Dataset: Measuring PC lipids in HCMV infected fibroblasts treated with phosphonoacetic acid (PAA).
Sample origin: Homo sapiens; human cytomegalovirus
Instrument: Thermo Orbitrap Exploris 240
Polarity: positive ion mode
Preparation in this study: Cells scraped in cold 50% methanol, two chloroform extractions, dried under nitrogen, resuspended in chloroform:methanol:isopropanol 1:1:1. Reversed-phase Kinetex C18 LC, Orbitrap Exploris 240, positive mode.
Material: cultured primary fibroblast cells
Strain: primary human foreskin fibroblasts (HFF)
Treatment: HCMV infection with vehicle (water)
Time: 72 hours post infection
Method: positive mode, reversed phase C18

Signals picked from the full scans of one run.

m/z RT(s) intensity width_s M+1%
842.729 720 2.0e5 4 -
841.726 720 1.8e5 8 -
610.624 720 1.2e5 48 -
248.025 720 1.1e5 20 -
994.879 721 3.1e5 7 75
379.917 721 1.4e5 28 -
439.462 721 1.3e5 27 -
240.232 721 8.0e4 7 -
966.848 722 5.0e5 8 86
1008.895 722 4.7e5 9 70
1646.446 722 2.5e5 5 132
929.756 722 2.4e5 7 56
1676.458 722 1.5e5 5 53
887.788 722 1.0e5 13 -
907.261 722 9.0e4 5 -
695.721 722 9.0e4 8 -
438.379 722 8.6e4 8 -
238.167 722 7.2e4 12 -
758.681 723 8.6e5 5 69
659.574 723 4.4e5 6 -
696.666 723 4.3e5 6 56
721.589 723 3.5e5 5 -
660.577 723 3.2e5 5 -
738.712 723 2.7e5 6 63
800.728 724 7.5e5 5 48
786.712 724 3.6e5 5 61
654.618 724 3.4e5 5 58
550.410 724 1.0e5 13 -
711.684 724 9.8e4 4 -
675.547 724 9.7e4 5 -
559.493 724 9.7e4 8 -
761.588 724 7.8e4 4 -
946.878 725 7.5e5 9 73
984.895 725 7.2e5 20 65
904.833 725 6.8e5 7 -
956.864 725 4.8e5 20 59
784.696 725 4.0e5 5 64
826.744 725 2.7e5 4 -
798.712 725 2.0e5 7 -
747.605 725 1.7e5 4 -
952.821 725 1.4e5 8 -
453.478 725 8.7e4 15 -
942.848 726 8.3e5 11 55
294.939 726 2.5e5 60 -
867.741 726 1.9e5 10 88
1035.915 726 1.2e5 7 -
974.815 726 9.5e4 6 -
726.502 726 9.3e4 12 -
467.494 727 7.9e4 9 -
318.244 727 7.7e4 8 -
829.725 728 7.1e5 5 51
845.700 728 2.9e5 5 65
590.433 728 1.9e5 44 52
446.888 728 1.8e5 92 -
560.431 728 1.5e5 47 -
778.554 728 1.1e5 13 -
702.863 729 1.3e5 13 -
871.648 729 1.1e5 15 -
890.808 730 2.1e5 11 -
912.801 730 2.0e5 8 -
1034.911 730 1.3e5 6 -
762.712 731 7.2e5 10 58
713.563 732 2.4e5 4 -
1246.019 732 2.3e5 4 89
685.590 732 1.9e5 5 -
888.801 733 7.1e5 10 63
680.634 733 6.7e5 5 54
1322.174 733 5.8e5 4 -
466.380 733 5.7e5 692 -
1318.224 733 3.1e5 4 -
722.680 733 2.6e5 7 -
394.293 733 2.1e5 31 -
992.864 733 1.5e5 11 -
338.284 733 1.5e5 21 -
274.274 733 1.3e5 4 -
311.234 733 1.2e5 5 -
1896.741 733 8.9e5 4 -
663.547 733 5.5e5 5 51
1037.851 733 5.1e5 5 77
905.757 733 3.9e5 18 59
495.414 733 2.7e5 5 -
739.579 733 2.2e5 4 -
1480.325 733 2.0e5 4 -
515.891 733 1.5e5 13 -
723.605 734 8.6e5 7 54
802.743 734 5.8e5 5 -
774.712 734 5.7e5 4 55
803.747 734 4.8e5 3 -
430.243 734 4.6e5 29 -
788.728 734 3.0e5 4 -
214.217 735 3.4e5 26 -
280.162 736 4.9e5 14 -
415.272 736 3.0e5 20 -
951.820 737 5.5e5 8 -
229.195 737 2.9e5 6 -
201.204 737 1.3e5 22 -
651.607 738 9.2e5 5 -
243.211 738 8.6e5 6 -
798.588 738 8.2e5 12 61
257.226 738 7.2e5 5 -
287.273 738 7.1e5 6 -
1011.914 738 6.6e5 12 -
259.242 738 6.0e5 7 -
950.817 738 5.7e5 8 -
273.258 738 4.6e5 5 -
971.883 738 4.3e5 20 -
233.226 738 3.9e5 7 -
1532.356 738 3.8e5 6 129
682.649 738 3.8e5 5 -
285.258 738 3.7e5 6 -
914.816 738 3.7e5 13 -
313.289 738 3.4e5 6 -
566.888 738 3.1e5 25 -
215.179 738 3.0e5 6 -
665.460 738 2.8e5 12 -
653.675 738 2.7e5 11 -
225.196 739 6.8e5 836 -
809.564 739 3.1e5 6 -
698.255 739 2.8e5 12 -
203.179 739 2.7e5 10 -
256.046 739 2.7e5 24 -
680.633 739 2.6e5 4 -
706.649 740 8.9e5 6 55
1063.867 740 8.6e5 8 102
838.786 740 8.0e5 8 56
931.772 741 3.7e5 11 -
1308.238 741 3.0e5 4 -
1010.911 742 8.3e5 12 -
923.746 742 5.4e5 7 50
968.863 742 5.2e5 12 78
982.879 742 4.4e5 12 50
915.820 742 3.0e5 5 -
1345.250 742 2.7e5 4 102
1351.210 742 2.1e5 5 -
976.832 742 1.7e5 6 -
996.895 743 5.4e5 13 61
786.712 743 5.3e5 6 49
667.690 743 3.0e5 63 -
749.621 743 2.4e5 6 -
279.093 743 2.2e5 7 -
661.589 743 2.0e5 9 55
562.447 743 1.1e5 7 -
828.759 744 3.1e5 6 -
814.743 744 2.6e5 4 48
800.728 744 2.2e5 6 -
362.926 744 1.5e5 8 -
564.425 744 1.4e5 11 -
640.298 744 1.3e5 10 -
560.431 744 1.2e5 6 -
1036.926 745 3.1e5 8 54
994.880 745 2.1e5 7 84
950.902 745 1.9e5 5 -
578.441 745 1.3e5 29 -
802.742 745 1.1e5 5 -
830.765 745 9.4e4 4 -
952.832 746 8.1e5 10 65
715.579 746 4.9e5 6 51
721.660 746 4.2e5 5 -
639.659 746 3.5e5 31 -
1089.883 746 2.8e5 6 97
1371.266 746 2.5e5 4 93
1022.911 746 1.9e5 7 72
383.367 746 1.8e5 7 -
869.757 746 1.6e5 5 60
1008.896 746 1.6e5 7 78
1376.223 746 1.4e5 5 -
277.180 746 9.9e4 15 -
324.247 746 8.5e4 10 -
614.483 746 8.2e4 8 -
726.501 747 9.7e4 6 -
467.383 747 8.5e4 6 -
691.405 748 8.6e4 4 -
238.167 748 7.1e4 7 -
940.832 749 2.1e5 11 -
895.772 749 1.6e5 9 -
835.794 749 1.1e5 8 -
738.549 749 9.0e4 10 -
240.232 749 7.7e4 13 -
975.914 750 4.9e5 9 29
1796.484 750 2.3e5 6 138
918.884 750 1.3e5 6 -
732.665 750 9.4e4 6 -
770.681 751 6.6e5 6 46
812.728 751 2.3e5 4 69
820.521 751 2.1e5 42 -
675.605 751 1.6e5 5 -
854.775 751 1.5e5 5 -
624.847 751 1.2e5 29 -
1824.495 751 1.0e5 4 -
907.260 751 9.9e4 8 -
536.165 751 8.0e4 12 -
687.605 752 3.6e5 8 58
670.649 752 1.8e5 4 -
624.236 752 1.3e5 26 -
834.791 752 1.3e5 10 -
941.835 752 1.3e5 12 -
840.758 752 1.1e5 4 -
371.367 752 1.1e5 5 -
431.237 752 9.9e4 13 -
761.588 752 7.0e4 7 -
682.650 753 6.9e5 7 54
857.757 753 6.0e5 5 58
766.742 753 3.7e5 11 67
873.730 753 1.8e5 5 -
562.402 753 1.1e5 26 -
753.568 753 1.1e5 16 -
518.384 753 1.1e5 14 -
703.579 753 1.0e5 8 -
517.446 753 1.0e5 45 -
876.836 753 9.7e4 9 -
998.910 754 4.5e5 18 -
933.788 754 2.2e5 19 69
804.759 755 9.0e5 7 63
776.728 755 8.6e5 6 49
1012.926 755 6.7e5 17 79
725.621 755 6.2e5 5 51
970.879 755 5.9e5 16 73
916.832 755 5.5e5 9 54
741.594 755 2.3e5 4 -
978.848 755 1.9e5 14 78
949.762 755 1.4e5 8 66
211.193 755 9.2e4 8 -
453.478 755 8.3e4 13 -
835.239 755 7.9e4 14 -
547.418 755 7.8e4 10 -
790.743 756 5.5e5 6 60
226.217 756 2.0e5 39 -
976.889 757 1.4e5 4 -
305.157 757 7.9e4 9 -
899.746 758 4.9e5 6 62
1274.049 758 2.8e5 5 62
570.457 758 9.1e4 13 -
1025.930 759 1.6e5 13 -
708.665 759 1.6e5 7 -
1011.914 759 1.3e5 14 -
596.609 759 9.6e4 6 -
996.895 760 2.7e5 10 78
709.668 760 1.4e5 4 -
443.220 760 8.9e4 19 -
496.420 760 8.8e4 8 -
926.766 761 5.3e5 6 28
802.743 761 3.1e5 8 43
1038.942 761 2.9e5 13 82
830.775 761 2.8e5 7 81
1300.064 761 1.1e5 7 -
1328.221 762 9.2e5 5 103
726.712 762 7.5e5 5 62
925.762 762 5.1e5 6 -
1307.241 762 4.6e5 3 -
788.728 762 4.3e5 6 64
691.579 762 4.2e5 4 -
751.637 762 2.7e5 7 -
1065.882 762 2.7e5 5 89
999.914 762 2.6e5 20 -
1024.927 762 2.3e5 11 -
752.639 762 2.3e5 5 -
816.757 762 2.1e5 11 57
1870.504 762 1.9e5 4 -
1872.501 762 1.8e5 4 46
959.804 762 1.7e5 10 -
488.873 762 1.4e5 12 -
221.117 762 1.2e5 11 -
740.723 763 6.7e5 9 57
624.640 763 3.9e5 86 -
810.791 763 2.3e5 9 -
894.885 763 2.1e5 4 -
352.898 763 1.8e5 103 -
458.420 763 1.5e5 11 -
257.226 763 1.1e5 7 -
386.378 764 2.9e5 7 -
880.868 764 1.1e5 6 -
304.229 764 8.0e4 18 -
1349.281 765 8.8e5 5 110
1354.236 765 5.2e5 4 120
866.817 765 3.9e5 6 46
422.326 765 1.1e5 9 -
779.593 765 1.1e5 10 -
438.379 765 1.1e5 23 -
626.282 765 9.0e4 39 -
1000.926 766 7.2e5 8 70
717.595 766 6.3e5 6 42
1091.898 766 4.4e5 5 90
1047.984 766 2.4e5 4 -
951.777 766 1.5e5 8 78
876.801 766 1.4e5 6 -
533.439 766 1.3e5 12 -
710.681 766 1.1e5 8 -
592.457 766 1.0e5 32 -
570.457 766 9.1e4 40 -
311.235 766 8.1e4 23 -
355.070 766 6.9e4 7 -
972.895 767 7.7e5 8 73
986.910 767 5.9e5 10 75
1380.253 767 5.4e5 5 107
935.803 767 3.9e5 8 71
920.900 767 3.6e5 7 -
734.681 767 3.3e5 5 -
942.848 767 2.9e5 10 69
625.643 767 2.6e5 10 -
892.869 767 2.5e5 6 58
980.864 767 2.4e5 10 75
841.762 767 2.3e5 4 -
419.316 767 1.1e5 14 -
886.822 767 8.6e4 8 -
836.807 768 8.3e5 5 58
921.903 768 3.9e5 5 -
906.884 768 3.7e5 5 38
878.853 768 2.9e5 8 65
530.420 768 7.6e4 40 -
574.446 768 6.9e4 6 -
892.833 769 5.2e5 9 69
842.772 769 2.5e5 5 50
799.711 769 9.6e4 11 -
814.743 770 4.5e5 5 81
856.790 770 3.8e5 6 -
828.759 770 2.2e5 5 71
564.426 770 1.1e5 40 -
790.559 770 7.7e4 11 -
867.778 771 8.8e4 7 70
904.869 772 2.7e5 7 72
918.885 772 1.4e5 5 -
707.491 772 8.9e4 12 -
691.405 772 7.7e4 8 -
394.347 772 7.6e4 8 -
258.270 772 7.1e4 8 -
862.822 773 4.7e5 7 66
946.916 773 2.9e5 8 77
932.900 773 1.7e5 7 -
577.421 773 8.8e4 14 -
764.728 774 7.7e5 6 56
806.774 774 5.0e5 7 67
918.849 774 4.2e5 9 73
727.636 774 3.8e5 6 64
1002.938 774 3.0e5 13 -
792.759 774 2.6e5 7 -
793.763 774 2.2e5 6 -
1945.520 774 1.0e5 4 113
443.220 774 9.6e4 9 -
467.383 774 9.0e4 10 -
306.290 774 7.6e4 35 -
520.436 774 7.4e4 27 -
872.651 774 7.1e4 6 -
778.744 775 3.9e5 6 65
907.260 775 9.2e4 15 -
497.381 775 8.5e4 29 -
453.478 775 7.8e4 10 -
226.199 776 8.4e4 16 -
912.838 776 7.6e4 6 -
998.911 777 2.6e5 12 -
611.184 777 1.0e5 42 -
687.201 777 8.5e4 15 -
760.697 777 7.7e4 5 -
318.245 777 7.6e4 15 -
821.190 777 7.2e4 10 -
964.926 778 8.7e5 7 61
922.879 778 7.9e5 6 76
950.908 778 5.4e5 10 60
936.895 778 4.6e5 6 79
885.788 778 1.8e5 5 -
266.223 778 6.9e4 12 -
956.864 779 6.8e5 12 68
1040.957 779 2.9e5 11 66
1013.930 779 1.5e5 13 -
685.435 779 9.6e4 15 -
430.914 780 5.6e5 477 -
1026.942 780 1.8e5 15 86
202.180 780 1.4e5 41 -
715.636 780 1.2e5 5 -
324.247 780 1.2e5 51 -
794.770 780 1.0e5 13 -
596.609 780 1.0e5 34 -
888.837 780 9.2e4 6 -
206.190 780 9.0e4 32 -
512.416 780 8.6e4 13 -
1006.879 780 8.2e4 10 -
982.879 781 3.4e5 9 52
710.681 781 2.7e5 6 -
944.864 781 2.4e5 8 71
752.728 781 1.7e5 5 -
702.863 781 1.5e5 5 -
518.384 781 1.1e5 13 -
575.175 781 9.7e4 12 -
1024.925 781 8.1e4 9 -
832.790 782 8.9e5 5 54
962.911 782 8.2e5 6 71
818.775 782 5.0e5 6 62
911.804 782 4.1e5 5 53
927.778 782 1.9e5 4 -
610.624 782 1.1e5 19 -
778.554 782 1.0e5 49 -
753.568 782 8.4e4 30 -
804.759 783 6.4e5 5 51
753.652 783 4.3e5 6 64
610.184 783 2.1e5 18 -
769.625 783 1.7e5 4 -
699.256 783 1.1e5 77 -
1066.974 784 1.4e5 12 -
444.405 784 9.6e4 16 -
205.086 784 7.2e4 22 -
207.186 784 7.2e4 11 -
